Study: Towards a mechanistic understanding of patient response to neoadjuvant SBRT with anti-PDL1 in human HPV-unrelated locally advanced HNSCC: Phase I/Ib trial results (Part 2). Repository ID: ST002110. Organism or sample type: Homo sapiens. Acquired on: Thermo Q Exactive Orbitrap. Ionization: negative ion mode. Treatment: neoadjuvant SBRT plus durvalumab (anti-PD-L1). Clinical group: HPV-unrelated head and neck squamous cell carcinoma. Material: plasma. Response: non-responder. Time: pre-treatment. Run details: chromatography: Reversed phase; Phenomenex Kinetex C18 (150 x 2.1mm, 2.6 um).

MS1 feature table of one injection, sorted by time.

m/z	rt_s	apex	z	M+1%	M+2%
269.176	227	3.4e4	-	-	-
295.807	227	3.4e4	-	-	-
234.920	227	2.9e4	-	-	-
259.155	227	2.8e4	-	-	-
241.074	227	2.7e4	-	-	-
160.024	227	2.7e4	-	-	-
228.160	227	2.2e4	-	-	-
273.171	227	2.1e4	-	-	-
245.139	227	1.8e4	-	-	-
283.191	228	1.2e5	-	-	-
282.207	228	1.0e5	-	-	-
154.946	228	1.0e5	-	-	-
347.003	228	9.7e4	-	-	-
174.040	228	9.1e4	-	-	-
187.133	228	9.0e4	-	-	-
540.331	228	4.9e4	-	-	-
130.086	228	4.2e4	-	-	-
285.207	228	3.9e4	-	-	-
957.477	228	3.2e4	-	-	-
215.165	228	3.0e4	-	-	-
213.149	228	2.7e4	-	-	-
116.070	228	2.7e4	-	-	-
156.000	228	2.6e4	-	-	-
156.996	228	6.2e4	-	-	-
201.149	228	4.7e4	-	-	-
348.997	228	3.7e4	-	-	-
98.954	228	3.3e4	-	-	-
217.144	228	3.0e4	-	-	-
229.180	228	2.6e4	-	-	-
299.044	228	2.6e4	-	-	-
203.128	228	2.3e4	-	-	-
526.315	228	2.3e4	-	-	-
97.974	228	2.0e4	-	-	-
123.968	228	1.9e4	-	-	-
112.936	228	1.7e4	-	-	-
351.997	228	1.7e4	-	-	-
285.989	229	1.4e5	-	-	-
146.023	229	4.7e4	-	-	-
196.885	229	3.7e4	-	-	-
376.226	229	2.6e4	-	-	-
243.196	229	2.1e4	-	-	-
227.165	229	2.1e4	-	-	-
164.888	229	1.9e4	-	-	-
164.071	229	1.5e4	-	-	-
76.968	229	1.4e5	-	-	-
236.916	229	7.8e4	-	-	-
93.000	229	1.4e4	-	-	-
162.887	229	1.3e4	-	-	-
580.326	229	6.0e4	1	30	-
231.160	229	3.5e4	-	-	-
227.201	229	3.4e4	-	-	-
118.941	229	2.5e4	-	-	-
202.902	229	2.1e4	-	-	-
820.567	229	2.0e4	-	-	-
245.175	229	1.9e4	-	-	-
352.856	229	1.7e4	-	-	-
177.948	229	1.3e4	-	-	-
818.553	230	3.6e4	1	53	-
240.076	230	2.9e4	-	-	-
158.992	230	2.0e4	-	-	-
259.191	230	1.4e4	-	-	-
203.904	230	1.3e4	-	-	-
206.905	230	1.2e4	-	-	-
178.944	230	8.5e4	-	-	-
238.911	230	8.0e4	-	-	-
199.896	230	4.6e4	-	-	-
271.228	230	3.4e4	-	-	-
240.907	230	2.5e4	-	-	-
241.217	230	1.9e4	-	-	-
99.970	230	1.9e4	-	-	-
221.066	230	1.8e4	-	-	-
273.207	230	1.4e4	-	-	-
168.029	230	1.3e4	-	-	-
593.478	230	1.3e4	-	-	-
239.911	230	1.3e4	-	-	-
222.124	230	1.2e4	-	-	-
137.995	230	1.0e4	-	-	-
159.029	230	9.7e3	-	-	-
276.874	231	1.7e5	-	-	-
278.870	231	3.9e4	-	-	-
277.874	231	3.4e4	-	-	-
269.212	231	2.1e4	-	-	-
307.958	231	1.7e4	-	-	-
604.362	231	1.7e4	-	-	-
846.584	231	1.3e4	-	-	-
135.970	231	1.1e4	-	-	-
844.567	231	1.1e4	-	-	-
292.900	231	1.1e4	-	-	-
346.055	231	1.0e4	-	-	-
329.030	231	7.8e4	-	-	-
763.559	231	1.6e4	-	-	-
378.241	232	1.2e5	1	22	-
200.892	232	1.0e5	-	-	-
164.010	232	4.5e4	-	-	-
201.892	232	1.4e4	-	-	-
200.903	232	1.4e4	-	-	-
606.340	232	1.2e4	-	-	-
215.067	232	1.2e4	-	-	-
66.009	232	1.0e4	-	-	-
244.931	232	1.0e4	-	-	-
114.935	232	1.2e5	-	-	-
185.154	232	2.7e4	-	-	-
150.888	232	2.0e4	-	-	-
116.958	232	1.1e4	-	-	-
177.040	232	1.0e4	-	-	-
221.121	232	1.2e5	-	-	-
227.041	232	1.3e4	-	-	-
112.003	232	1.2e4	-	-	-
238.870	233	6.7e4	-	-	-
178.883	233	1.1e4	-	-	-
237.871	234	6.1e4	-	-	-
111.007	234	7.4e4	-	-	-
147.029	234	2.7e4	-	-	-
143.914	234	2.6e4	-	-	-
345.000	234	1.3e4	-	-	-
174.886	234	9.0e3	-	-	-
198.953	234	8.8e3	-	-	-
173.008	234	3.9e4	-	-	-
176.935	234	2.0e4	-	-	-
198.904	234	2.0e4	-	-	-
118.898	234	1.9e4	-	-	-
80.010	234	1.8e4	-	-	-
98.965	234	1.4e4	-	-	-
380.257	234	1.2e4	-	-	-
181.013	234	1.1e4	-	-	-
138.894	234	1.1e4	-	-	-
233.077	234	1.0e4	-	-	-
133.013	235	4.0e4	-	-	-
236.870	235	3.7e4	-	-	-
171.909	235	2.2e4	-	-	-
294.993	235	2.0e4	-	-	-
207.105	235	1.9e4	-	-	-
219.175	235	9.5e3	-	-	-
202.928	235	9.4e3	-	-	-
125.023	235	8.9e3	-	-	-
172.070	235	8.0e3	-	-	-
177.902	235	7.5e3	-	-	-
78.957	235	1.9e5	-	-	-
299.098	235	9.8e4	-	-	-
95.979	235	8.9e4	-	-	-
196.894	235	4.7e4	-	-	-
161.099	235	4.6e4	-	-	-
199.169	235	4.0e4	-	-	-
239.871	235	3.8e4	-	-	-
156.959	235	1.8e4	-	-	-
161.912	235	1.5e4	-	-	-
306.960	235	1.5e4	-	-	-
306.857	235	1.4e4	-	-	-
176.894	235	1.2e4	-	-	-
183.015	235	1.1e4	-	-	-
314.857	235	1.1e4	-	-	-
217.072	235	9.5e3	-	-	-
210.930	235	9.3e3	-	-	-
98.973	235	8.4e3	-	-	-
201.088	235	7.8e3	-	-	-
240.870	236	9.4e4	-	-	-
234.872	236	6.1e4	-	-	-
242.872	236	4.0e4	-	-	-
184.954	236	2.5e4	-	-	-
175.071	236	2.1e4	-	-	-
290.945	236	1.8e4	-	-	-
365.003	236	1.0e4	-	-	-
308.855	236	9.6e3	-	-	-
272.883	236	9.4e4	-	-	-
312.855	236	2.5e4	-	-	-
339.796	236	1.6e4	-	-	-
208.934	236	1.5e4	-	-	-
217.853	236	4.3e4	-	-	-
214.859	236	2.2e4	-	-	-
273.883	236	2.1e4	-	-	-
309.856	236	1.6e4	-	-	-
195.905	237	1.8e5	1	20	-
348.000	237	1.7e5	1	6	-
294.831	237	1.1e5	1	28	-
346.993	237	5.6e4	-	-	-
174.946	237	3.9e4	-	-	-
200.949	237	3.0e4	-	-	-
310.855	237	1.6e4	-	-	-
632.171	237	9.9e3	-	-	-
138.889	237	4.6e4	-	-	-
96.976	237	4.3e4	-	-	-
204.903	237	3.0e4	-	-	-
240.081	237	1.3e4	-	-	-
234.819	237	1.1e4	-	-	-
292.837	237	1.1e4	-	-	-
184.985	237	9.3e3	-	-	-
158.892	238	1.8e5	-	-	-
66.010	238	1.2e4	-	-	-
140.001	238	8.6e3	-	-	-
192.910	238	6.0e4	-	-	-
244.939	238	3.5e4	-	-	-
505.988	238	1.9e4	-	-	-
218.852	238	1.1e4	-	-	-
296.828	238	1.0e4	-	-	-
391.021	238	9.3e3	-	-	-
338.795	239	2.0e4	-	-	-
155.946	239	8.9e3	-	-	-
340.796	239	2.5e4	-	-	-
201.904	239	1.9e4	-	-	-
337.796	239	1.8e4	-	-	-
334.797	239	1.7e4	-	-	-
342.798	239	9.2e3	-	-	-
426.022	239	2.2e4	-	-	-
291.083	239	1.8e4	-	-	-
161.893	240	1.8e5	-	-	-
336.795	240	1.0e4	-	-	-
131.035	241	1.1e5	-	-	-
196.062	241	1.3e4	-	-	-
134.058	241	9.0e3	-	-	-
89.013	242	7.2e4	-	-	-
83.031	242	3.1e4	-	-	-
117.002	242	1.5e4	-	-	-
76.957	242	1.5e4	-	-	-
135.038	242	1.3e4	-	-	-
110.071	242	1.3e4	-	-	-
171.076	242	1.1e4	-	-	-
139.039	242	8.2e3	-	-	-
103.029	242	1.3e4	-	-	-
244.931	242	9.8e3	-	-	-
129.018	243	1.5e4	-	-	-
151.069	243	1.2e4	-	-	-
131.043	243	2.0e4	-	-	-
146.054	243	1.8e4	-	-	-
199.062	243	1.4e4	-	-	-
232.083	243	1.4e4	-	-	-
155.035	243	1.2e4	-	-	-
125.059	243	8.3e3	-	-	-
83.043	243	7.0e3	-	-	-
143.035	244	1.9e4	-	-	-
118.950	244	1.7e4	-	-	-
369.982	244	1.7e4	-	-	-
123.066	244	1.2e4	-	-	-
138.909	244	2.3e4	-	-	-
153.066	244	1.8e4	-	-	-
220.913	244	1.7e4	-	-	-
207.945	244	1.4e4	-	-	-
129.044	244	1.4e4	-	-	-
119.043	244	1.4e4	-	-	-
166.956	244	1.2e4	-	-	-
176.057	244	1.1e4	-	-	-
126.066	244	1.0e4	-	-	-
190.887	244	9.6e3	-	-	-
131.081	244	8.5e3	-	-	-
97.028	244	7.2e3	-	-	-
199.097	244	7.0e3	-	-	-
99.005	245	1.9e5	-	-	-
134.972	245	1.1e5	-	-	-
100.984	245	8.6e4	-	-	-
110.043	245	4.4e4	-	-	-
111.055	245	4.0e4	-	-	-
116.971	245	4.0e4	-	-	-
142.019	245	3.9e4	-	-	-
156.920	245	3.4e4	-	-	-
108.044	245	2.1e4	-	-	-
122.966	245	1.8e4	-	-	-
113.988	245	1.7e4	-	-	-
169.051	245	1.6e4	-	-	-
178.902	245	1.6e4	-	-	-
152.082	245	1.4e4	-	-	-
108.038	245	1.2e4	-	-	-
178.962	245	1.2e4	-	-	-
92.013	245	1.1e4	-	-	-
141.984	245	1.0e4	-	-	-
200.944	245	7.8e3	-	-	-
176.983	245	1.0e5	-	-	-
181.008	245	4.1e4	-	-	-
213.001	245	3.1e4	-	-	-
210.925	245	2.0e4	-	-	-
156.954	245	1.8e4	-	-	-
198.965	245	1.8e4	-	-	-
182.988	245	1.2e4	-	-	-
163.050	245	1.0e4	-	-	-
172.070	245	1.0e4	-	-	-
156.964	245	9.7e3	-	-	-
184.874	245	9.2e3	-	-	-
142.995	245	8.5e3	-	-	-
178.979	245	8.2e3	-	-	-
228.931	245	2.3e4	-	-	-
246.981	245	1.7e4	-	-	-
222.936	245	1.4e4	-	-	-
270.942	245	1.2e4	-	-	-
145.097	245	1.0e4	-	-	-
200.954	245	9.9e3	-	-	-
170.046	245	9.0e3	-	-	-
129.004	245	8.0e3	-	-	-
166.993	246	6.1e4	-	-	-
102.955	246	5.7e4	-	-	-
135.055	246	5.4e4	-	-	-
162.959	246	5.2e4	-	-	-
218.949	246	4.5e4	-	-	-
190.954	246	4.5e4	-	-	-
204.970	246	3.7e4	-	-	-
164.956	246	3.3e4	-	-	-
232.965	246	2.9e4	-	-	-
216.088	246	2.2e4	-	-	-
188.938	246	2.2e4	-	-	-
178.972	246	2.1e4	-	-	-
214.073	246	1.9e4	-	-	-
164.977	246	1.8e4	-	-	-
150.961	246	1.7e4	-	-	-
194.939	246	1.6e4	-	-	-
228.088	246	1.6e4	-	-	-
154.927	246	1.6e4	-	-	-
206.897	246	1.6e4	-	-	-
124.058	246	1.5e4	-	-	-
118.968	246	1.4e4	-	-	-
172.050	246	1.4e4	-	-	-
139.061	246	1.3e4	-	-	-
158.054	246	1.3e4	-	-	-
204.088	246	1.2e4	-	-	-
207.088	246	1.2e4	-	-	-
164.963	246	1.1e4	-	-	-
123.007	246	1.1e4	-	-	-
230.104	246	1.1e4	-	-	-
182.922	246	1.0e4	-	-	-
196.868	246	9.5e3	-	-	-
208.920	246	8.9e3	-	-	-
255.099	246	8.7e3	-	-	-
173.496	246	7.1e3	-	-	-
254.961	246	2.8e4	-	-	-
184.949	246	2.6e4	-	-	-
240.945	246	2.4e4	-	-	-
104.952	246	2.2e4	-	-	-
157.011	246	1.5e4	-	-	-
368.985	246	9.5e3	-	-	-
218.104	246	6.9e3	-	-	-
220.083	247	8.6e3	-	-	-
160.934	247	7.7e3	-	-	-
391.020	247	6.9e3	-	-	-
163.966	247	1.0e4	-	-	-
153.041	247	9.4e3	-	-	-
214.939	247	9.3e3	-	-	-
163.061	247	1.2e5	1	9	7
175.061	247	7.3e4	-	-	-
152.977	247	7.1e4	-	-	-
139.050	247	6.1e4	-	-	-
149.046	247	6.0e4	-	-	-
94.028	247	5.3e4	-	-	-
146.035	247	4.7e4	-	-	-
74.960	247	4.7e4	-	-	-
187.061	247	4.0e4	-	-	-
92.926	247	3.2e4	-	-	-
179.056	247	3.0e4	-	-	-
202.073	247	2.9e4	-	-	-
128.003	247	2.9e4	-	-	-
174.066	247	2.6e4	-	-	-
152.938	247	2.5e4	-	-	-
151.061	247	2.2e4	-	-	-
180.925	247	2.2e4	-	-	-
191.056	247	2.2e4	-	-	-
194.988	247	2.0e4	-	-	-
94.924	247	2.0e4	-	-	-
168.077	247	1.9e4	-	-	-
167.056	247	1.6e4	-	-	-
180.972	247	1.4e4	-	-	-
158.035	247	1.4e4	-	-	-
174.886	247	1.3e4	-	-	-
209.003	247	1.3e4	-	-	-
238.833	247	1.2e4	-	-	-
200.057	247	1.2e4	-	-	-
154.935	247	1.2e4	-	-	-
155.946	247	7.3e3	-	-	-
93.021	247	6.9e3	-	-	-
162.967	248	1.9e5	-	-	-
160.050	248	5.0e4	-	-	-
176.082	248	1.7e4	-	-	-
188.057	248	1.5e4	-	-	-
177.041	248	1.4e4	-	-	-
128.979	248	9.7e3	-	-	-
132.038	248	8.1e3	-	-	-
122.043	248	7.9e3	-	-	-
165.054	248	7.5e3	-	-	-
190.061	249	1.4e4	-	-	-
217.072	250	1.0e4	-	-	-
184.915	250	8.9e3	-	-	-
193.023	250	8.0e3	-	-	-
139.039	250	7.6e3	-	-	-
181.072	251	1.4e4	-	-	-
196.072	251	1.0e4	-	-	-
123.007	251	7.8e3	-	-	-
164.045	251	5.8e4	-	-	-
166.061	251	5.4e4	-	-	-
178.061	251	4.6e4	-	-	-
151.050	251	3.8e4	-	-	-
137.045	251	3.0e4	-	-	-
84.019	251	3.0e4	-	-	-
193.072	251	2.8e4	-	-	-
176.046	251	2.0e4	-	-	-
149.034	251	1.8e4	-	-	-
136.039	251	1.6e4	-	-	-
137.054	251	1.5e4	-	-	-
203.056	251	1.4e4	-	-	-
194.056	251	1.1e4	-	-	-
195.051	251	1.0e4	-	-	-
130.094	251	9.7e3	-	-	-
161.034	251	8.6e3	-	-	-
125.059	251	8.1e3	-	-	-
196.894	251	7.3e3	-	-	-
116.042	251	6.9e3	-	-	-
223.083	251	6.8e3	-	-	-
